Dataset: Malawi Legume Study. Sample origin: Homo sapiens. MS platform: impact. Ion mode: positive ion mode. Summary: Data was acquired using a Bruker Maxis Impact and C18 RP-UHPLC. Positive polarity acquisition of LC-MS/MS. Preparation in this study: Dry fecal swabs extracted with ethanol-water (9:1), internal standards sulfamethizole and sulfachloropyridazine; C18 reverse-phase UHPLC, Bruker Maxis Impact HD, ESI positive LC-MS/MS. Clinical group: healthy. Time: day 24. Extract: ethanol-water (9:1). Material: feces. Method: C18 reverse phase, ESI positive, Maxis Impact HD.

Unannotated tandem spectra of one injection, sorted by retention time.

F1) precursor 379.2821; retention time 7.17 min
Big peaks (> 30 %) at m/z 379.282.
Mid-size peaks (10–30 %) at m/z 216.973,319.197,337.202,377.323.
Small peaks (≤ 10 %) at m/z 133.086,142.980,199.829,252.192,312.151,335.161,377.161,377.195,377.249.

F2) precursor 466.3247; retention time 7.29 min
Big peaks (> 30 %) at m/z 466.329.
Mid-size peaks (10–30 %) at m/z 294.319.
Small peaks (≤ 10 %) at m/z 83.085,126.022,139.109,183.208,227.934,233.176,295.323,312.333,379.161,392.295,405.251,423.290.

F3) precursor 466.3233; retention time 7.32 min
Big peaks (> 30 %) at m/z 294.317,466.329.
Mid-size peaks (10–30 %) at m/z 295.322,312.330.
Small peaks (≤ 10 %) at m/z 85.062,165.091,198.054,205.118,217.080,265.255,346.261,393.924,427.349,463.347.

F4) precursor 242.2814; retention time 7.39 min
Big peaks (> 30 %) at m/z 83.050,116.970,127.131,186.180,197.001,207.135,212.106,213.991.

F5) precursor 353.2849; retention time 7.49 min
Big peaks (> 30 %) at m/z 351.286,353.282.
Mid-size peaks (10–30 %) at m/z 331.934,351.169,351.227.
Small peaks (≤ 10 %) at m/z 88.917,131.080,153.096,216.927,222.120,313.215,313.295,335.294,349.321.

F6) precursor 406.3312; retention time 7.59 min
Big peaks (> 30 %) at m/z 360.319,406.328.
Mid-size peaks (10–30 %) at m/z 339.222,357.231,361.327.
Small peaks (≤ 10 %) at m/z 140.071,155.016,183.040,279.127,310.070,331.161,338.103,347.026,388.358.

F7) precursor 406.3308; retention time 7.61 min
Big peaks (> 30 %) at m/z 406.328.
Mid-size peaks (10–30 %) at m/z 360.328.
Small peaks (≤ 10 %) at m/z 166.084,167.091,170.062,224.171,251.244,253.049,265.114,277.113,327.232,327.879,335.167,386.741.

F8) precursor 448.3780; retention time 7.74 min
Big peaks (> 30 %) at m/z 448.373.
Mid-size peaks (10–30 %) at m/z 181.091,264.932.
Small peaks (≤ 10 %) at m/z 145.104,177.049,180.874,212.038,261.100,278.807,380.838,433.307,446.033,446.241,446.348.

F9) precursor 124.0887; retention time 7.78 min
Big peaks (> 30 %) at m/z 124.086.
Small peaks (≤ 10 %) at m/z 83.064,115.964,116.971.

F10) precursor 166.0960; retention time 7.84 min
Big peaks (> 30 %) at m/z 124.086,166.096.
Small peaks (≤ 10 %) at m/z 82.070,125.070,125.985,133.970,142.977,148.088,149.088,150.068.

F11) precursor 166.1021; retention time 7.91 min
Big peaks (> 30 %) at m/z 124.087,166.099.
Mid-size peaks (10–30 %) at m/z 125.083.
Small peaks (≤ 10 %) at m/z 85.042,108.062,110.042,121.979,123.088,127.063,136.073.

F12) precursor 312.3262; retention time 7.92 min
Big peaks (> 30 %) at m/z 312.329.
Mid-size peaks (10–30 %) at m/z 88.075,270.278.
Small peaks (≤ 10 %) at m/z 85.103,149.040,149.059,170.967,183.074,185.045,196.249,207.908,267.164,285.865,310.143.

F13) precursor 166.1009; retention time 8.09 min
Big peaks (> 30 %) at m/z 124.087,166.099.
Small peaks (≤ 10 %) at m/z 93.065,115.965,125.082,125.960,148.089.

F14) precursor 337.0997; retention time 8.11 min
Big peaks (> 30 %) at m/z 337.104.
Small peaks (≤ 10 %) at m/z 157.018,198.159,209.076,256.263,257.263,293.125,296.151,298.312,303.306,326.901,333.886,335.155,335.309.

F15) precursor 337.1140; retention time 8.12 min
Big peaks (> 30 %) at m/z 256.265,298.310.
Mid-size peaks (10–30 %) at m/z 95.086,209.192,212.110,250.195,257.265,299.324,320.274,333.717.
Small peaks (≤ 10 %) at m/z 206.890.

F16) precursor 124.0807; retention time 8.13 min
Big peaks (> 30 %) at m/z 83.060,84.049,108.059,118.978.

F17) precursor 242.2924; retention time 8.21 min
Big peaks (> 30 %) at m/z 85.100,137.963,198.068.

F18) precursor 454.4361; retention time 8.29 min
Big peaks (> 30 %) at m/z 184.132,270.314,436.415.
Mid-size peaks (10–30 %) at m/z 138.126,166.124,408.417,437.420.
Small peaks (≤ 10 %) at m/z 99.118,216.925,244.857,268.303,271.314,409.442,438.415.

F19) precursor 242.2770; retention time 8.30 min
Big peaks (> 30 %) at m/z 85.084,118.956,131.053,137.075,184.886,186.108,215.125,226.178.

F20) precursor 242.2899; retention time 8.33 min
Big peaks (> 30 %) at m/z 112.053,126.029,140.957,182.895,197.952,226.213,240.187.

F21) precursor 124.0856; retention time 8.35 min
Big peaks (> 30 %) at m/z 124.088.
Small peaks (≤ 10 %) at m/z 83.061,84.062,120.970.

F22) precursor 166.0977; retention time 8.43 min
Big peaks (> 30 %) at m/z 124.088,166.100.
Small peaks (≤ 10 %) at m/z 80.948,84.047,126.077,148.092.

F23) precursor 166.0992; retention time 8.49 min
Big peaks (> 30 %) at m/z 124.086,166.096.
Mid-size peaks (10–30 %) at m/z 84.047.
Small peaks (≤ 10 %) at m/z 83.042,83.061,97.074,124.057,126.084,148.071,150.068.

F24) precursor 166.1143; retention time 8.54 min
Big peaks (> 30 %) at m/z 124.087.
Mid-size peaks (10–30 %) at m/z 84.047,148.086.
Small peaks (≤ 10 %) at m/z 83.041,107.059,121.965,124.066,125.079.

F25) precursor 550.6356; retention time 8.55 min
Big peaks (> 30 %) at m/z 550.628.
Small peaks (≤ 10 %) at m/z 117.089,126.027,142.946,159.037,190.905,203.129,215.135,298.305,298.345,349.264,385.736,488.074,548.413.

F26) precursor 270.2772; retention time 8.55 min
Big peaks (> 30 %) at m/z 270.279.
Mid-size peaks (10–30 %) at m/z 86.107,95.088,230.136.
Small peaks (≤ 10 %) at m/z 85.103,93.029,162.069,163.149,175.074,187.126,190.110.

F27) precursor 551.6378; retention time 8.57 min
Big peaks (> 30 %) at m/z 551.632.
Mid-size peaks (10–30 %) at m/z 298.347,299.347.
Small peaks (≤ 10 %) at m/z 184.888,187.127,228.820,247.154,255.168,262.230,283.272,342.772,380.243,531.315,532.550.

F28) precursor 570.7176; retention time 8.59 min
Big peaks (> 30 %) at m/z 570.719.
Mid-size peaks (10–30 %) at m/z 300.292,336.920,568.578.
Small peaks (≤ 10 %) at m/z 80.949,117.091,168.108,235.132,244.957,285.811,352.810,427.311,503.386,551.050.

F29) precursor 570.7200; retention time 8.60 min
Big peaks (> 30 %) at m/z 186.125,570.722.
Mid-size peaks (10–30 %) at m/z 284.817,401.296,568.566.
Small peaks (≤ 10 %) at m/z 261.137,267.265,271.137,285.818,300.297,301.303,427.321,428.330,568.631.

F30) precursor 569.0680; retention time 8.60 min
Big peaks (> 30 %) at m/z 184.887,230.899,233.022,233.113,283.281,285.829,300.302,302.718,310.825,427.308,428.305,493.966,566.566,567.404.

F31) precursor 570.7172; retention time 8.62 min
Big peaks (> 30 %) at m/z 570.719.
Small peaks (≤ 10 %) at m/z 81.031,82.943,184.889,190.868,195.103,203.038,208.914,215.146,428.330,530.784,551.710,567.889,568.568.

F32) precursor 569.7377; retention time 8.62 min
Big peaks (> 30 %) at m/z 81.034,107.967,117.094,131.038,163.000,175.127,188.909,203.025,267.175,282.285,284.813,313.338,427.319,566.580.

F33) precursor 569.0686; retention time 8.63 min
Big peaks (> 30 %) at m/z 120.966,133.090,184.888,186.124,193.775,239.091,244.166,267.178,273.183,282.284,343.191,352.793,427.312,504.661.

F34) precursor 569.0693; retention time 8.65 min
Big peaks (> 30 %) at m/z 81.031,157.103,175.133,247.834,342.770,387.236.
Mid-size peaks (10–30 %) at m/z 215.148,248.176,311.319,343.779,380.246,438.283,505.330,567.560.

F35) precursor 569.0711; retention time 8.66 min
Big peaks (> 30 %) at m/z 81.032,117.090,157.106,244.166,247.835,273.186,282.288,285.812,291.226,300.284,302.796,331.228,353.792,566.594.

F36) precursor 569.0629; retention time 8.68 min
Big peaks (> 30 %) at m/z 81.031,117.092,140.071,184.890,186.126,215.147,244.163,247.843,249.110,266.291,269.863,300.296,352.798,437.992.

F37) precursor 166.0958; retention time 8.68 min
Big peaks (> 30 %) at m/z 124.087,166.098.
Mid-size peaks (10–30 %) at m/z 84.046,125.085.
Small peaks (≤ 10 %) at m/z 85.038,109.001,123.090,148.089,149.076,150.059,151.007.

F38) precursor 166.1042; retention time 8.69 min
Big peaks (> 30 %) at m/z 124.087.
Mid-size peaks (10–30 %) at m/z 125.087.
Small peaks (≤ 10 %) at m/z 82.023,126.081,148.086,150.067.

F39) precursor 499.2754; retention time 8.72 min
Big peaks (> 30 %) at m/z 162.907,284.814,499.273.
Mid-size peaks (10–30 %) at m/z 190.906,195.974,226.947,285.816,302.822,497.219.
Small peaks (≤ 10 %) at m/z 90.979,243.203,328.810,330.244,497.267.

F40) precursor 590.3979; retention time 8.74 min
Big peaks (> 30 %) at m/z 587.548,588.552,590.406.
Mid-size peaks (10–30 %) at m/z 168.040,184.888,216.141,233.175,264.260,310.310,352.804,586.975,588.396.
Small peaks (≤ 10 %) at m/z 551.949,588.889.

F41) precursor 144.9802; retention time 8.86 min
Big peaks (> 30 %) at m/z 121.966,144.982.
Mid-size peaks (10–30 %) at m/z 131.961.
Small peaks (≤ 10 %) at m/z 85.040,103.957,122.973,123.964.

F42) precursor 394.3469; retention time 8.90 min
Big peaks (> 30 %) at m/z 394.351.
Mid-size peaks (10–30 %) at m/z 226.956.
Small peaks (≤ 10 %) at m/z 80.943,134.097,158.967,182.895,184.873,226.911,292.009,322.264,323.264,329.240,352.993,377.337.

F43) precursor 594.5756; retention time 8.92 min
Big peaks (> 30 %) at m/z 236.240,264.270,265.273,576.570,577.570.
Mid-size peaks (10–30 %) at m/z 122.108,215.146,237.245,252.265,312.322,467.247,558.560,591.088,591.746.

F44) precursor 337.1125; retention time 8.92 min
Big peaks (> 30 %) at m/z 80.949,107.970,111.119,128.106,128.935,151.013,169.035,212.119,230.133,246.900,289.231,295.164,309.184,335.214.

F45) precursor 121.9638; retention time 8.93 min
Big peaks (> 30 %) at m/z 121.967.
Mid-size peaks (10–30 %) at m/z 95.061.

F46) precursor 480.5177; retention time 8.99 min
Big peaks (> 30 %) at m/z 480.513.
Mid-size peaks (10–30 %) at m/z 226.220,282.277.
Small peaks (≤ 10 %) at m/z 85.102,90.982,226.193,242.849,254.967,259.933,271.945,303.099,318.264,343.737,409.299.

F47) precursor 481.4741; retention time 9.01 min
Big peaks (> 30 %) at m/z 80.948,107.970,127.154,140.074,226.221,256.266,271.277,282.278,295.894,300.301,311.078,315.820,467.000,481.476.

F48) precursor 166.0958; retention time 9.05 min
Big peaks (> 30 %) at m/z 124.087,166.098.
Small peaks (≤ 10 %) at m/z 80.950,84.049,85.038,92.102,107.060,108.055,121.045,125.073,147.121,148.089,149.074,150.063.

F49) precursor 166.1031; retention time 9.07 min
Big peaks (> 30 %) at m/z 124.087,166.099.
Small peaks (≤ 10 %) at m/z 83.065,84.043,85.084,123.056,123.079,125.083,126.057,126.144,148.091,149.069.

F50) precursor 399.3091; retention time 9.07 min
Big peaks (> 30 %) at m/z 399.310.
Mid-size peaks (10–30 %) at m/z 184.887,190.899.
Small peaks (≤ 10 %) at m/z 142.996,158.968,189.045,265.034,275.207,282.822,284.808,330.977,352.802,353.007,353.956.

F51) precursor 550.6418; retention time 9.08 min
Big peaks (> 30 %) at m/z 298.350.
Mid-size peaks (10–30 %) at m/z 90.979,184.888,547.398.
Small peaks (≤ 10 %) at m/z 81.022,140.063,176.996,212.048,258.993,284.774,299.353,313.011,536.927,548.341.

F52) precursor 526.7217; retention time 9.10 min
Big peaks (> 30 %) at m/z 190.901.
Mid-size peaks (10–30 %) at m/z 208.906,523.605,524.331.
Small peaks (≤ 10 %) at m/z 148.986,158.965,184.889,190.971,271.322,342.763,423.851,524.385,524.592,524.806.

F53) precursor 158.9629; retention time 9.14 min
Big peaks (> 30 %) at m/z 90.977.
Mid-size peaks (10–30 %) at m/z 92.986.
Small peaks (≤ 10 %) at m/z 91.980,114.981,117.954.

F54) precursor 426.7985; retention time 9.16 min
Big peaks (> 30 %) at m/z 90.976,190.901,408.382.
Mid-size peaks (10–30 %) at m/z 208.915,226.956,247.171,258.889,310.830,418.240,425.203.
Small peaks (≤ 10 %) at m/z 233.153,238.115,346.776,425.132.

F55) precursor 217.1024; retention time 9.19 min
Big peaks (> 30 %) at m/z 80.949.
Mid-size peaks (10–30 %) at m/z 133.076,135.087,148.923,148.986,150.022,158.067,169.940,172.111,173.067,175.124.

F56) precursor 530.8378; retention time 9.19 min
Big peaks (> 30 %) at m/z 190.901,226.946.
Mid-size peaks (10–30 %) at m/z 90.978,151.009,158.965,164.904,191.904,196.075,218.049,298.893,302.821,326.847,414.780,459.524.

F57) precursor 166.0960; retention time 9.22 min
Big peaks (> 30 %) at m/z 124.087,166.099.
Mid-size peaks (10–30 %) at m/z 125.072.
Small peaks (≤ 10 %) at m/z 83.048,83.062,123.083,125.092,126.066,132.985,139.057,150.102,164.121.

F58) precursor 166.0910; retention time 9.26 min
Big peaks (> 30 %) at m/z 124.087.
Mid-size peaks (10–30 %) at m/z 125.089.
Small peaks (≤ 10 %) at m/z 80.948,84.044,108.057,122.082,148.085,164.059.

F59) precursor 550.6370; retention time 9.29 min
Big peaks (> 30 %) at m/z 226.951,298.347.
Mid-size peaks (10–30 %) at m/z 193.101,233.174,240.265,253.118,298.312,299.356,326.392,336.857,345.230,429.145,483.248,530.373.

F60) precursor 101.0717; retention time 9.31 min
Big peaks (> 30 %) at m/z 101.073.
Small peaks (≤ 10 %) at m/z 82.058.

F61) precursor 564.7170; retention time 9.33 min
Big peaks (> 30 %) at m/z 226.951,282.278,310.310,352.795,561.488,562.489,564.714.
Mid-size peaks (10–30 %) at m/z 158.963,311.294,515.313,561.406,561.445,562.325,562.445.

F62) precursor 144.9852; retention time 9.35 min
Big peaks (> 30 %) at m/z 121.966,144.982.
Mid-size peaks (10–30 %) at m/z 131.962.
Small peaks (≤ 10 %) at m/z 116.973,123.965,126.092.

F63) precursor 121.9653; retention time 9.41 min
Big peaks (> 30 %) at m/z 121.967.
Small peaks (≤ 10 %) at m/z 80.050,116.976.

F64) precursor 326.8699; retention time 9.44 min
Big peaks (> 30 %) at m/z 90.977,158.963.
Mid-size peaks (10–30 %) at m/z 190.903.
Small peaks (≤ 10 %) at m/z 90.954,91.955,159.967,169.030,219.136,256.960,279.904,284.830,325.160,325.196,325.267.

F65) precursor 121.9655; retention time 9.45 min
Big peaks (> 30 %) at m/z 121.965.
Mid-size peaks (10–30 %) at m/z 122.071,122.097.
Small peaks (≤ 10 %) at m/z 120.966,121.077.

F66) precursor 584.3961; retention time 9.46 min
Big peaks (> 30 %) at m/z 80.951,582.876,584.398.
Mid-size peaks (10–30 %) at m/z 170.029,184.897,206.132,218.075,235.959,256.963,299.314,429.785,582.299,582.376,582.559.

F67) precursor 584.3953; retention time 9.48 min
Big peaks (> 30 %) at m/z 582.364,584.394.
Mid-size peaks (10–30 %) at m/z 80.949,190.904,581.550,582.303,582.869.
Small peaks (≤ 10 %) at m/z 168.041,206.139,275.887,279.284,368.959,371.164,560.995.

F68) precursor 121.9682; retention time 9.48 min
Big peaks (> 30 %) at m/z 121.965.
Mid-size peaks (10–30 %) at m/z 122.070,122.097.

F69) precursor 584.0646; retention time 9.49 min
Big peaks (> 30 %) at m/z 584.060.
Mid-size peaks (10–30 %) at m/z 158.961,168.051,241.822,248.859,263.956,582.365.
Small peaks (≤ 10 %) at m/z 139.078,229.048,233.175,246.934,343.313,535.908,582.450.

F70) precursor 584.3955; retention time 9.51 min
Big peaks (> 30 %) at m/z 143.024,216.919,226.954,264.165,295.175,479.293,581.307,581.342,582.374,582.868.
Mid-size peaks (10–30 %) at m/z 270.244,385.175,418.806,564.113.

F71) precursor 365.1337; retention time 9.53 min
Big peaks (> 30 %) at m/z 90.977,226.951,365.137.
Mid-size peaks (10–30 %) at m/z 158.968,339.164.
Small peaks (≤ 10 %) at m/z 92.983,149.026,177.172,184.888,195.973,235.195,305.134,345.277,363.232.

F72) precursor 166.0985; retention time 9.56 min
Big peaks (> 30 %) at m/z 124.087,166.097.
Small peaks (≤ 10 %) at m/z 80.942,83.056,84.046,107.973,123.084,125.076,125.112,148.078,149.082,150.065,150.980.

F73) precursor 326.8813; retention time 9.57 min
Big peaks (> 30 %) at m/z 90.978.
Mid-size peaks (10–30 %) at m/z 158.970,159.971,190.898,263.894.
Small peaks (≤ 10 %) at m/z 123.082,147.013,148.004,158.937,176.963,237.114,258.901,261.890,278.998.

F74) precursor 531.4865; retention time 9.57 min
Big peaks (> 30 %) at m/z 226.953,531.484.
Mid-size peaks (10–30 %) at m/z 90.979,158.965.
Small peaks (≤ 10 %) at m/z 99.080,184.890,223.100,231.063,249.143,303.969,325.240,329.116,395.043,416.010.

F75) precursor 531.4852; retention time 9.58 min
Big peaks (> 30 %) at m/z 226.952,531.486.
Small peaks (≤ 10 %) at m/z 90.977,97.874,124.086,158.964,190.903,195.971,218.923,284.817,359.034,362.931,420.792,465.013.

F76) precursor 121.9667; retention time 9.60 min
Big peaks (> 30 %) at m/z 121.967.
Small peaks (≤ 10 %) at m/z 107.074.

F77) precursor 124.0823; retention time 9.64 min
Big peaks (> 30 %) at m/z 83.062,101.885,107.059,114.894,115.963.

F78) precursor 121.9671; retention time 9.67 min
Big peaks (> 30 %) at m/z 121.965,122.096.
Mid-size peaks (10–30 %) at m/z 122.079.

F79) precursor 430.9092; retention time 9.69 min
Big peaks (> 30 %) at m/z 90.978,226.950.
Mid-size peaks (10–30 %) at m/z 158.967.
Small peaks (≤ 10 %) at m/z 116.050,216.881,224.903,227.966,228.957,361.006,373.956,400.302,428.305,429.251,429.318.

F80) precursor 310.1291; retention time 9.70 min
Big peaks (> 30 %) at m/z 107.967,123.080,142.937,158.967,243.945,251.122,308.092,310.131.
Mid-size peaks (10–30 %) at m/z 150.975,172.974,173.987,175.032,237.112,240.859.

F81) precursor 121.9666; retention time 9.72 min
Big peaks (> 30 %) at m/z 121.967.
Small peaks (≤ 10 %) at m/z 96.082.

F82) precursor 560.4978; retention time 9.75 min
Big peaks (> 30 %) at m/z 90.978,226.949,295.898,515.319,558.447.
Mid-size peaks (10–30 %) at m/z 80.946,170.036,184.980,204.060,254.048,277.176,301.018,422.952,558.337.

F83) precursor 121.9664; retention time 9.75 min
Big peaks (> 30 %) at m/z 121.966.
Small peaks (≤ 10 %) at m/z 95.074,103.956,105.069.

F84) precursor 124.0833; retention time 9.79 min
Big peaks (> 30 %) at m/z 124.087.
Small peaks (≤ 10 %) at m/z 83.061,84.057,97.067,108.067,116.974.

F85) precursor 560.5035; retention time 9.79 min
Big peaks (> 30 %) at m/z 560.510.
Mid-size peaks (10–30 %) at m/z 90.978,158.962,226.950,239.030,264.260,295.903,323.927,515.327.
Small peaks (≤ 10 %) at m/z 208.916,258.002,349.184,391.025,457.294.

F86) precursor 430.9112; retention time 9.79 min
Big peaks (> 30 %) at m/z 90.977,158.966,226.951,429.293.
Small peaks (≤ 10 %) at m/z 85.031,192.903,203.112,226.908,236.105,262.889,292.913,294.926,314.999,362.916.

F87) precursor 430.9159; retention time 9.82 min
Big peaks (> 30 %) at m/z 226.950.
Mid-size peaks (10–30 %) at m/z 90.977,158.962,228.955,429.284,429.318.
Small peaks (≤ 10 %) at m/z 135.080,170.034,179.143,224.102,294.133,361.178,428.294,428.367.

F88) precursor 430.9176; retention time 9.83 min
Big peaks (> 30 %) at m/z 90.978,158.967,226.952.
Mid-size peaks (10–30 %) at m/z 428.309,429.279,429.306.
Small peaks (≤ 10 %) at m/z 165.000,250.017,349.964,363.949,410.998,428.230,429.206,429.360.

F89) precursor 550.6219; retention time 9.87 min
Big peaks (> 30 %) at m/z 550.627.
Mid-size peaks (10–30 %) at m/z 298.348.
Small peaks (≤ 10 %) at m/z 120.987,148.930,216.928,294.722,296.329,300.033,309.182,345.234,467.010,481.237,530.547,547.288.

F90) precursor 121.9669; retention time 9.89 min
Big peaks (> 30 %) at m/z 121.966.
Mid-size peaks (10–30 %) at m/z 121.097.
Small peaks (≤ 10 %) at m/z 120.958,122.099.

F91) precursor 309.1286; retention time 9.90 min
Big peaks (> 30 %) at m/z 309.128.
Mid-size peaks (10–30 %) at m/z 90.979.
Small peaks (≤ 10 %) at m/z 99.118,121.103,152.967,172.984,195.092,195.969,199.128,241.039,243.000,263.957,291.039,307.177.
